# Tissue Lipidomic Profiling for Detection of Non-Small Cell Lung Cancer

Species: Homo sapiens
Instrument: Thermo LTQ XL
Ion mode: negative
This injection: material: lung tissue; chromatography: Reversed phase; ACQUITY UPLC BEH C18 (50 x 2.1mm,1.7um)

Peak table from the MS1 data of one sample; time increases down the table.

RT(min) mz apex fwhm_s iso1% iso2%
9.34 187.638 4.9e4 18 - -
9.36 912.601 1.6e5 20 - -
9.36 647.466 7.6e4 57 - -
9.36 289.073 5.2e4 14 - -
9.37 873.671 3.2e5 21 62 -
9.37 899.604 2.2e5 18 - -
9.37 873.585 6.7e4 33 - -
9.37 172.014 5.2e4 10 - -
9.39 217.016 1.1e5 62 - -
9.39 362.714 7.0e4 32 - -
9.39 179.055 6.3e4 30 - -
9.39 139.014 5.7e4 61 - -
9.39 152.034 5.2e4 39 - -
9.43 857.521 6.8e4 7 - -
9.45 118.003 2.3e5 226 - -
9.45 924.620 1.9e5 28 49 -
9.45 249.042 7.8e4 50 - -
9.47 792.608 4.2e5 21 - -
9.47 814.597 1.8e5 34 65 -
9.47 866.629 1.6e5 21 78 -
9.47 160.998 6.5e4 18 - -
9.47 810.566 5.8e4 24 - -
9.47 177.019 5.0e4 39 - -
9.48 132.019 3.6e5 55 - -
9.48 748.568 9.7e4 28 - -
9.48 1084.657 7.4e4 38 78 -
9.48 183.075 6.6e4 56 - -
9.48 225.061 5.8e4 21 - -
9.48 855.660 5.7e4 23 - -
9.50 673.482 1.1e5 47 - -
9.50 205.051 6.0e4 53 - -
9.50 144.065 5.6e4 7 - -
9.50 738.508 5.3e4 37 - -
9.52 843.625 7.6e4 37 - -
9.54 279.053 3.5e5 55 12 -
9.54 163.025 1.9e5 37 - -
9.54 382.088 1.1e5 43 - -
9.54 819.627 8.4e4 23 - -
9.54 220.062 4.8e4 24 - -
9.57 111.007 5.2e5 183 - -
9.57 191.028 7.6e4 17 - -
9.57 237.041 6.5e4 52 - -
9.57 189.041 5.8e4 31 - -
9.59 316.739 1.6e5 34 - -
9.59 351.074 1.2e5 52 - -
9.59 157.040 7.5e4 55 - -
9.59 130.050 7.1e4 15 - -
9.59 664.418 6.3e4 21 - -
9.61 380.088 1.7e5 52 - -
9.61 892.645 1.0e5 14 - -
9.61 186.066 6.5e4 37 - -
9.61 163.050 6.0e4 37 - -
9.61 187.062 6.0e4 51 - -
9.63 117.019 1.2e5 34 - -
9.63 145.051 1.1e5 26 - -
9.63 699.496 8.4e4 14 - -
9.63 225.041 7.9e4 36 - -
9.63 236.057 7.0e4 192 - -
9.63 755.567 5.7e4 38 - -
9.63 232.931 5.7e4 40 - -
9.63 239.028 5.5e4 19 - -
9.63 294.179 5.4e4 5 - -
9.63 700.908 4.9e4 15 - -
9.65 129.018 5.2e5 263 - -
9.65 278.093 2.1e5 49 - -
9.65 844.608 1.4e5 14 46 -
9.65 121.003 1.2e5 33 - -
9.65 278.056 9.4e4 50 - -
9.65 594.547 8.1e4 18 - -
9.65 852.577 7.2e4 45 - -
9.65 289.073 5.8e4 27 - -
9.65 210.041 5.4e4 42 - -
9.67 144.019 2.8e5 83 - -
9.67 224.803 2.6e5 39 - -
9.67 159.030 1.0e5 27 - -
9.67 207.050 9.2e4 81 - -
9.67 147.030 7.7e4 9 - -
9.67 168.056 6.4e4 53 - -
9.69 871.656 1.4e5 20 49 -
9.69 280.093 9.3e4 47 - -
9.69 318.737 8.8e4 52 - -
9.69 189.030 6.6e4 21 - -
9.69 766.594 6.4e4 18 - -
9.69 239.057 5.2e4 25 - -
9.72 574.498 5.6e4 27 - -
9.72 812.582 5.5e4 30 - -
9.72 164.034 5.2e4 18 - -
9.72 208.062 5.0e4 24 - -
9.72 1108.656 4.8e4 16 - -
9.74 176.046 6.5e4 42 - -
9.74 184.062 6.3e4 17 - -
9.76 652.513 7.3e4 60 - -
9.76 134.046 7.0e4 95 - -
9.76 174.066 5.8e4 30 - -
9.76 104.024 5.4e4 18 - -
9.78 794.564 2.1e5 37 - -
9.78 884.630 1.9e5 23 - -
9.78 135.055 6.9e4 45 - -
9.80 377.086 1.6e5 50 - -
9.80 191.028 7.6e4 12 - -
9.80 326.081 6.1e4 58 - -
9.80 136.998 5.6e4 48 - -
9.80 211.062 5.1e4 33 - -
9.82 323.079 1.2e5 42 - -
9.82 193.035 6.0e4 56 - -
9.82 175.025 5.8e4 60 - -
9.82 148.014 5.7e4 47 - -
9.84 131.035 1.0e5 9 - -
9.84 598.542 8.8e4 29 - -
9.84 226.036 6.3e4 66 - -
9.84 156.030 6.1e4 40 - -
9.84 199.062 5.4e4 39 - -
9.84 149.993 5.1e4 59 - -
9.87 816.613 5.5e5 46 52 10
9.87 681.513 8.2e4 20 - -
9.87 255.844 6.7e4 60 - -
9.87 228.798 5.4e4 17 - -
9.87 188.009 5.3e4 39 - -
9.87 162.066 5.1e4 62 - -
9.89 265.056 1.8e5 75 - -
9.89 265.074 1.0e5 50 - -
9.89 159.019 6.5e4 53 - -
9.89 1119.678 5.6e4 27 - -
9.89 252.052 4.8e4 12 - -
9.91 113.023 5.9e4 57 - -
9.91 1110.671 4.9e4 17 - -
9.91 150.030 4.8e4 21 - -
9.93 307.067 8.7e4 17 - -
9.93 303.233 8.7e4 215 - -
9.93 469.022 7.6e4 47 - -
9.93 379.083 6.2e4 19 - -
9.93 218.051 5.7e4 40 - -
9.95 404.105 2.3e5 38 - -
9.95 750.602 2.1e5 12 - -
9.95 891.681 8.0e4 17 - -
9.95 926.428 5.5e4 9 - -
9.95 236.105 4.8e4 24 - -
9.97 818.533 2.9e5 25 - -
9.97 101.023 5.8e4 13 - -
9.97 129.054 5.6e4 70 - -
9.99 372.140 1.6e5 25 - -
9.99 163.907 9.6e4 46 - -
9.99 864.535 8.1e4 23 - -
9.99 116.927 5.9e4 18 - -
9.99 362.715 5.5e4 7 - -
9.99 360.715 4.9e4 24 - -
10.02 187.638 1.7e5 23 - -
10.02 187.097 1.3e5 54 - -
10.02 163.025 1.3e5 18 - -
10.02 850.471 1.2e5 24 - -
10.02 851.472 1.1e5 13 - -
10.02 187.888 9.7e4 25 - -
10.02 925.427 6.2e4 9 - -
10.02 149.023 5.4e4 23 - -
10.04 1042.647 3.1e5 24 64 -
10.04 676.525 1.6e5 47 - -
10.04 819.537 1.3e5 28 40 -
10.04 928.427 8.1e4 8 - -
10.04 367.264 8.0e4 71 - -
10.04 763.605 5.6e4 7 - -
10.04 647.467 5.0e4 18 - -
10.04 126.018 4.8e4 15 - -
10.06 904.621 5.2e5 19 55 29
10.06 824.579 1.3e5 25 - -
10.06 134.893 1.0e5 40 - -
10.06 175.134 6.5e4 22 - -
10.06 916.602 6.3e4 21 - -
10.06 175.050 5.8e4 20 - -
10.08 730.539 5.3e5 15 47 14
10.08 776.455 4.7e5 25 - -
10.08 771.566 1.2e5 20 - -
10.08 823.577 1.1e5 32 - -
10.08 877.582 7.3e4 25 88 -
10.08 1068.661 6.8e4 25 - -
10.08 880.502 6.4e4 19 - -
10.08 751.105 5.9e4 19 - -
10.08 188.009 5.3e4 11 - -
10.08 309.174 5.2e4 34 - -
10.08 218.047 5.0e4 27 - -
10.10 325.078 3.7e5 101 - -
10.10 142.050 7.5e4 47 - -
10.10 204.030 5.8e4 96 - -
10.10 115.039 4.9e4 39 - -
10.12 915.596 1.3e5 20 - -
10.12 756.555 7.8e4 32 - -
10.12 174.066 6.3e4 15 - -
10.14 803.579 4.0e5 17 - -
10.14 379.083 6.4e4 12 - -
10.17 777.460 9.4e4 21 - -
10.17 878.602 8.8e4 23 - -
10.17 175.013 5.0e4 18 - -
10.19 692.449 2.9e5 15 - -
10.19 564.536 1.7e5 13 - -
10.21 849.587 2.4e5 15 51 -
10.21 680.536 2.3e5 26 - -
10.21 154.997 2.0e5 124 - -
10.21 325.184 9.3e4 194 - -
10.21 677.532 6.8e4 22 - -
10.21 233.154 6.4e4 28 - -
10.21 205.035 6.4e4 122 - -
